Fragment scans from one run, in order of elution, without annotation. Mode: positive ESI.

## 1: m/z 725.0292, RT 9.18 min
               #              m/z    rel. int. (%)
               1          546.525               24
               2          381.375               45
               3          283.258               33
               4          269.244               22
               5          263.258               24
               6          262.251               74
               7          233.180               33
               8          231.195               36
               9          173.153              100
              10          133.086               23
              11          117.090               22
              12          115.146               25
              13          115.111               56
              14          115.074               24

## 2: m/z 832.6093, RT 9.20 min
               #              m/z    rel. int. (%)
               1          832.608                6
               2          830.605               74
               3          829.602              100

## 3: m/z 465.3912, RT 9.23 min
               #              m/z    rel. int. (%)
               1          465.391              100
               2          435.407                6
               3          332.016               13
               4          315.283                7
               5          295.200                5
               6          294.311                5
               7          288.026                6
               8          242.285                5
               9          221.116                6
              10          208.050                5
              11          185.144                5
              12          123.041                5
              13          101.074                6
              14           93.072                4

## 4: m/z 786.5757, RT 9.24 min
               #              m/z    rel. int. (%)
               1          786.577              100
               2          257.237                1
               3          256.235                3
               4          255.230                2
               5          229.207                2
               6          228.204                3
               7          227.199                4

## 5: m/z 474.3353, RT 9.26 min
               #              m/z    rel. int. (%)
               1          474.331               37
               2          471.335                8
               3          364.209                6
               4          363.212               50
               5          362.210              100
               6          337.122                6
               7          323.191                6
               8          320.034                6
               9          279.114                6
              10          267.112                6
              11          172.007                6
              12          155.102                6
              13          123.033                5
              14          111.080                7

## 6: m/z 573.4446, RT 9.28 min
               #              m/z    rel. int. (%)
               1          573.442               82
               2          571.459               12
               3          571.412               15
               4          318.213               15
               5          317.208               16
               6          309.138               10
               7          289.177               15
               8          283.263               10
               9          276.164               11
              10          275.162               54
              11          262.147               30
              12          261.144              100
              13          253.213               21
              14          156.116               10

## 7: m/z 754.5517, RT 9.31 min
               #              m/z    rel. int. (%)
               1          585.401               25
               2          487.323               19
               3          289.235               19
               4          269.248               50
               5          255.233               23
               6          232.198               22
               7          231.197               22
               8          228.206               26
               9          227.199              100
              10          174.156               18
              11          173.152               71
              12          117.090               22
              13          115.111               30
              14          115.076               20

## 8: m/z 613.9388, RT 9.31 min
               #              m/z    rel. int. (%)
               1          611.484               44
               2          611.392               10
               3          333.192               11
               4          327.191               15
               5          317.175               12
               6          311.293               14
               7          303.156               16
               8          284.265               21
               9          283.264               97
              10          256.237               17
              11          255.231               41
              12          228.209               20
              13          227.201              100
              14          199.170                9

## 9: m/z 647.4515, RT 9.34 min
               #              m/z    rel. int. (%)
               1          647.451               45
               2          645.470               31
               3          361.237               11
               4          347.216               10
               5          313.195                9
               6          309.278               11
               7          283.266               12
               8          256.235               18
               9          255.231              100
              10          228.208               10
              11          227.200               99
              12          211.092               10
              13          199.167               14
              14          117.091               13

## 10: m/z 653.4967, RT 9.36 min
               #              m/z    rel. int. (%)
               1          653.497              100
               2          651.944                1
               3          651.384                1
               4          385.234                1
               5          311.292                1
               6          298.282                1
               7          283.266                1
               8          256.237                2
               9          255.231                2
              10          228.205                1
              11          227.200                1
              12          211.097                1
              13          137.088                1
              14          121.102                1

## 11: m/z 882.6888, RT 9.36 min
               #              m/z    rel. int. (%)
               1          882.684               16
               2          624.424                5
               3          297.279               11
               4          283.264               25
               5          271.261                5
               6          270.253               24
               7          269.248               85
               8          255.234               19
               9          241.215               18
              10          228.204               17
              11          227.201              100
              12          213.187               12
              13          199.169               13
              14          189.127                5

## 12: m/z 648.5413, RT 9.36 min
               #              m/z    rel. int. (%)
               1          646.503                2
               2          645.504                3
               3          361.236                2
               4          297.275                1
               5          283.263                4
               6          257.239                2
               7          256.236               19
               8          255.232              100
               9          229.207                3
              10          228.205               17
              11          227.201               95
              12          199.170                2
              13          175.130                1
              14          109.101                2

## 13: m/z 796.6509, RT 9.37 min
               #              m/z    rel. int. (%)
               1          796.643                8
               2          794.590               12
               3          793.577               12
               4          284.265               17
               5          283.264               58
               6          270.253               22
               7          269.247              100
               8          256.234               10
               9          255.231               54
              10          242.219                7
              11          241.217               32
              12          228.204               14
              13          227.202               79
              14          199.168               15

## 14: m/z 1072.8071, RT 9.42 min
               #              m/z    rel. int. (%)
               1         1072.810               29
               2          327.290                5
               3          315.253                5
               4          312.295                8
               5          311.295               55
               6          284.267               26
               7          283.263              100
               8          271.231                4
               9          269.254                4
              10          255.232               31
              11          228.205               14
              12          227.200               99
              13          200.173                7
              14          199.169               47

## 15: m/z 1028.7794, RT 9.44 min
               #              m/z    rel. int. (%)
               1         1028.779               27
               2          359.277                3
               3          327.289                2
               4          311.294                4
               5          285.269                2
               6          284.265               18
               7          283.263               97
               8          271.227                4
               9          256.235                9
              10          255.232               47
              11          229.204                2
              12          228.204               17
              13          227.201              100
              14          199.169                5

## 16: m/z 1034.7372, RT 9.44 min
               #              m/z    rel. int. (%)
               1         1034.739              100
               2         1031.785                4
               3         1031.721                2
               4         1030.790                8
               5          311.298                3
               6          285.271                4
               7          284.265               19
               8          283.261               20
               9          257.237                2
              10          256.234                5
              11          255.233                9
              12          229.206                4
              13          228.205               12
              14          227.202               24

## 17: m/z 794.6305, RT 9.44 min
               #              m/z    rel. int. (%)
               1          792.591               25
               2          311.303                7
               3          297.279               15
               4          283.262               11
               5          270.251               23
               6          269.248               94
               7          256.234                8
               8          255.229               11
               9          241.215               15
              10          228.203               11
              11          227.200              100
              12          213.185               16
              13          199.170               14
              14          133.084                7

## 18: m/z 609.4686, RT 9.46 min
               #              m/z    rel. int. (%)
               1          609.468              100
               2          607.474                1
               3          606.474                1
               4          381.259                1
               5          311.293                1
               6          299.160                2
               7          283.263                4
               8          282.280                1
               9          256.236                2
              10          255.234                1
              11          228.204                1
              12          227.204                2
              13          195.103                1
              14          125.088                1

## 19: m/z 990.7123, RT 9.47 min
               #              m/z    rel. int. (%)
               1          990.712              100
               2          988.768                1
               3          988.682                1
               4          987.761                3
               5          986.756                4
               6          285.269                4
               7          284.266               10
               8          283.263                9
               9          257.237                2
              10          256.235                6
              11          255.231                6
              12          229.206                2
              13          228.203                8
              14          227.201               13

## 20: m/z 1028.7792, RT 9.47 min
               #              m/z    rel. int. (%)
               1         1028.781               29
               2          399.353                7
               3          313.300                6
               4          312.297               35
               5          311.293               98
               6          284.265               15
               7          283.263               47
               8          269.246                5
               9          243.198                7
              10          228.202               13
              11          227.200               38
              12          200.172               21
              13          199.169              100
              14          133.088                4

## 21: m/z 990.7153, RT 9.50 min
               #              m/z    rel. int. (%)
               1          990.712              100
               2          988.726                4
               3          986.764                5
               4          854.613                4
               5          312.297                7
               6          311.295                8
               7          284.270                4
               8          283.264                7
               9          228.208                5
              10          227.200                5
              11          200.172               13
              12          199.171                8
              13          167.068                4
              14           99.081                3

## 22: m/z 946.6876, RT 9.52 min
               #              m/z    rel. int. (%)
               1          946.688              100
               2          943.734                2
               3          942.736                2
               4          312.297                1
               5          311.291                2
               6          285.269                4
               7          284.267                7
               8          283.262               11
               9          256.236                3
              10          255.233                4
              11          229.205                2
              12          228.203                5
              13          227.201                8
              14          199.172                2

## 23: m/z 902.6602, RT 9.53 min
               #              m/z    rel. int. (%)
               1          902.662              100
               2          899.715                4
               3          898.707                3
               4          285.270                2
               5          284.266                7
               6          283.263               11
               7          257.238                3
               8          256.236                6
               9          255.231                8
              10          229.205                2
              11          228.204                6
              12          227.200                6

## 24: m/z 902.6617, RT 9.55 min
               #              m/z    rel. int. (%)
               1          902.662              100
               2          899.705                1
               3          898.710                2
               4          311.295                1
               5          285.271                3
               6          284.266                8
               7          283.263               11
               8          257.239                1
               9          256.236                3
              10          255.232                3
              11          229.207                3
              12          228.205                5
              13          227.200               10

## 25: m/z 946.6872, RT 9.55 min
               #              m/z    rel. int. (%)
               1          946.685              100
               2          944.689               15
               3          943.714               20
               4          943.693               13
               5          943.667               11
               6          942.753               11
               7          631.416               12
               8          312.303               14
               9          311.293               18
              10          284.265               18
              11          283.263               77
              12          255.230               18
              13          227.199               12
              14          200.171               13

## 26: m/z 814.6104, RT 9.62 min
               #              m/z    rel. int. (%)
               1          814.610              100
               2          285.270                2
               3          284.267                3
               4          283.262                4
               5          257.237                1
               6          256.235                2
               7          255.232                3
               8          229.207                1
               9          228.205                2
              10          227.200                3

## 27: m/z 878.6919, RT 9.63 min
               #              m/z    rel. int. (%)
               1          878.691               24
               2          813.609               14
               3          310.281               11
               4          309.280               93
               5          284.266                9
               6          283.264               31
               7          282.253                9
               8          281.247               77
               9          269.245                8
              10          256.237               17
              11          255.232               83
              12          253.218               20
              13          228.205               12
              14          227.201              100

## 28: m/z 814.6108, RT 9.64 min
               #              m/z    rel. int. (%)
               1          814.611              100
               2          285.269                2
               3          284.267                5
               4          283.264                4
               5          256.236                2
               6          255.232                2
               7          229.207                2
               8          228.204                3
               9          227.201                4

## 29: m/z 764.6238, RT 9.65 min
               #              m/z    rel. int. (%)
               1          764.621                9
               2          762.560                2
               3          311.294                4
               4          285.271                2
               5          284.267               24
               6          283.264              100
               7          271.223                2
               8          257.241                2
               9          256.235               21
              10          255.233               97
              11          229.207                3
              12          228.205               14
              13          227.201               92
              14          199.168                5

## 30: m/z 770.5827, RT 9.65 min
               #              m/z    rel. int. (%)
               1          770.583              100
               2          768.647                2
               3          767.534                1
               4          485.287                3
               5          469.313                1
               6          311.296                1
               7          285.274                2
               8          284.269                4
               9          283.264               16
              10          256.233                2
              11          255.231                2
              12          239.236                1
              13          228.202                2
              14          227.199                2

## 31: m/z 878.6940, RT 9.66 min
               #              m/z    rel. int. (%)
               1          878.696               26
               2          310.283               10
               3          309.280               24
               4          307.262               12
               5          284.267               10
               6          283.263               45
               7          282.250               22
               8          281.249               74
               9          256.234               20
              10          255.231              100
              11          253.217               41
              12          228.203               17
              13          227.200               13
              14          191.181               11

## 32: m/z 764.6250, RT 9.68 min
               #              m/z    rel. int. (%)
               1          764.623                8
               2          311.294                3
               3          285.269                2
               4          284.267               18
               5          283.264              100
               6          257.240                1
               7          256.235               11
               8          255.232               70
               9          229.207                1
              10          228.204               15
              11          227.201               95
              12          199.169                3

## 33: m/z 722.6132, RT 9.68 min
               #              m/z    rel. int. (%)
               1          720.555                5
               2          701.786                5
               3          311.294                5
               4          297.276                5
               5          284.268               24
               6          283.264              100
               7          270.249                6
               8          269.248               16
               9          256.237                7
              10          255.232               65
              11          241.216                5
              12          228.202                9
              13          227.201               43
              14          177.109                6

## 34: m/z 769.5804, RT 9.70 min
               #              m/z    rel. int. (%)
               1          769.580              100
               2          766.630                1
               3          312.297                1
               4          311.296                1
               5          285.269                1
               6          284.267                3
               7          283.264                4
               8          256.236                1
               9          255.232                2
              10          229.205                1
              11          228.204                4
              12          227.201                4
              13          200.173                1
              14          199.170                2

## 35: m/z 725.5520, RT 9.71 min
               #              m/z    rel. int. (%)
               1          725.553              100
               2          723.568                2
               3          415.277                1
               4          359.219                1
               5          311.299                1
               6          285.272                2
               7          284.267                4
               8          283.262                6
               9          257.236                2
              10          256.236                3
              11          255.232                3
              12          228.203                2
              13          227.200                3
              14          121.100                1

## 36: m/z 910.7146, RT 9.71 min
               #              m/z    rel. int. (%)
               1          910.716               31
               2          908.618               11
               3          298.284               15
               4          297.281               32
               5          284.265               17
               6          283.264               51
               7          270.252               18
               8          269.246               82
               9          256.238               17
              10          255.231              100
              11          241.215               25
              12          227.202               21
              13          216.927               13
              14          213.191               11

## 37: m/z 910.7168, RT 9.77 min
               #              m/z    rel. int. (%)
               1          910.716               27
               2          909.107               11
               3          908.613                7
               4          311.294               16
               5          297.278               44
               6          283.263               27
               7          270.251               11
               8          269.247              100
               9          256.235                9
              10          255.232               84
              11          242.220                6
              12          241.217               18
              13          227.201               36
              14          213.183                8

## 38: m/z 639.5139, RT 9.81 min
               #              m/z    rel. int. (%)
               1          639.515              100
               2          637.499               12
               3          636.585                2
               4          343.223                3
               5          312.296                3
               6          311.294                8
               7          310.280                4
               8          309.279               11
               9          285.265                3
              10          284.264                4
              11          283.262               23
              12          281.246                4
              13          256.230                3
              14          255.229                4

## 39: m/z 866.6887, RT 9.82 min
               #              m/z    rel. int. (%)
               1          866.686               13
               2          863.610                6
               3          311.295               10
               4          298.283               10
               5          297.279               25
               6          285.266                5
               7          283.263               20
               8          270.253               16
               9          269.247               59
              10          256.238               14
              11          255.232              100
              12          241.215               25
              13          227.199               31
              14          177.112                6

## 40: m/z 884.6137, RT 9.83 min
               #              m/z    rel. int. (%)
               1          884.619                3
               2          422.247                2
               3          377.215                3
               4          327.290                3
               5          311.293                3
               6          285.273                4
               7          284.266               23
               8          283.263              100
               9          281.248                2
              10          269.251                3
              11          255.231                4
              12          239.237                3
              13          177.118                2
              14          133.088                4

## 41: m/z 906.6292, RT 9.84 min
               #              m/z    rel. int. (%)
               1          838.630                3
               2          378.219                3
               3          377.217                3
               4          312.295                4
               5          311.295                7
               6          285.271                6
               7          284.267               19
               8          283.263              100
               9          281.249                4
              10          255.233                7
              11          229.155                3
              12          161.117                3
              13          133.082                4
              14           95.086                3

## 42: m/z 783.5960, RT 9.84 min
               #              m/z    rel. int. (%)
               1          783.595               73
               2          781.655               11
               3          781.593                6
               4          780.651                8
               5          311.290                6
               6          297.277               11
               7          284.267               32
               8          283.263              100
               9          270.250                9
              10          269.246               27
              11          256.235                8
              12          255.230                8
              13          227.199               13
              14          133.087               11

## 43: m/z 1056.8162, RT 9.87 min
               #              m/z    rel. int. (%)
               1         1056.817               33
               2          359.278                3
               3          355.321                3
               4          313.301                4
               5          312.300               19
               6          311.296              100
               7          284.269                8
               8          283.264               56
               9          271.226                5
              10          269.253                3
              11          256.237               11
              12          255.233               48
              13          228.206               16
              14          227.202               97

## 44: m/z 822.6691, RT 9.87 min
               #              m/z    rel. int. (%)
               1          822.667               16
               2          820.559                8
               3          311.299               11
               4          298.284                9
               5          297.280               56
               6          283.263               42
               7          270.253               17
               8          269.249              100
               9          256.238               18
              10          255.233               94
              11          242.218                7
              12          241.219               26
              13          227.202               46
              14          213.189                8

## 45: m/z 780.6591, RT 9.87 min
               #              m/z    rel. int. (%)
               1          778.594               17
               2          777.590               14
               3          311.296               19
               4          297.276               24
               5          284.268               31
               6          283.264              100
               7          270.252               10
               8          269.248               25
               9          256.236               16
              10          255.233               27
              11          241.217               19
              12          227.202               14
              13          203.130                9
              14           99.082               10

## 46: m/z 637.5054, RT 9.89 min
               #              m/z    rel. int. (%)
               1          637.506              100
               2          635.523                1
               3          463.293                1
               4          329.153                1
               5          311.297                3
               6          309.280                3
               7          300.163                1
               8          299.163                1
               9          285.274                1
              10          284.269                2
              11          283.263                6
              12          281.246                1
              13          255.233                2
              14          253.290                1

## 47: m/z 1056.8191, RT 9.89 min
               #              m/z    rel. int. (%)
               1         1056.822               24
               2          360.286                2
               3          359.280                4
               4          313.305                3
               5          312.300               21
               6          311.297               89
               7          283.264               13
               8          271.230                4
               9          256.236                4
              10          255.234               11
              11          228.206               13
              12          227.202              100
              13          157.127                3
              14          133.086                3

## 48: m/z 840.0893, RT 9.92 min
               #              m/z    rel. int. (%)
               1          840.093                8
               2          837.633                5
               3          837.597                4
               4          312.293                5
               5          311.297                8
               6          284.267               21
               7          283.263              100
               8          256.236                3
               9          255.232                6
              10          227.195                4
              11          173.155                4
              12          157.128                3
              13          133.090                7
              14          109.099                3

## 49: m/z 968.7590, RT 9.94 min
               #              m/z    rel. int. (%)
               1          968.755               30
               2          312.298               15
               3          311.294               49
               4          285.268                5
               5          284.265               23
               6          283.262               95
               7          271.224                3
               8          269.247                5
               9          256.235               19
              10          255.231              100
              11          228.203               16
              12          227.200               68
              13          177.112                4
              14          133.085                3

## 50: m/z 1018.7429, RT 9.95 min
               #              m/z    rel. int. (%)
               1         1018.742              100
               2         1016.769                2
               3         1015.786                4
               4         1014.786                4
               5          313.301                5
               6          312.299               16
               7          311.295               10
               8          284.265                3
               9          283.262                9
              10          256.233                3
              11          255.232                4
              12          229.204                3
              13          228.203                7
              14          227.199               18

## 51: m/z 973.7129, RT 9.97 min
               #              m/z    rel. int. (%)
               1          973.715              100
               2          969.760                7
               3          522.739                6
               4          362.925                9
               5          312.294                8
               6          311.297               15
               7          283.262               22
               8          256.235               15
               9          255.233               24
              10          227.200               10
              11          226.952               22
              12          207.909                6
              13          163.165                6
              14           90.976               11

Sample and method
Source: Homo sapiens
Acquired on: maXis
Clinical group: transplant recipients, chronic illness
Side: Right
Treatment: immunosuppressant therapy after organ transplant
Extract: methanol 100%
Method: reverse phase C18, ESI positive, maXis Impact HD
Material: face skin swab
Time: lab visit
Dataset: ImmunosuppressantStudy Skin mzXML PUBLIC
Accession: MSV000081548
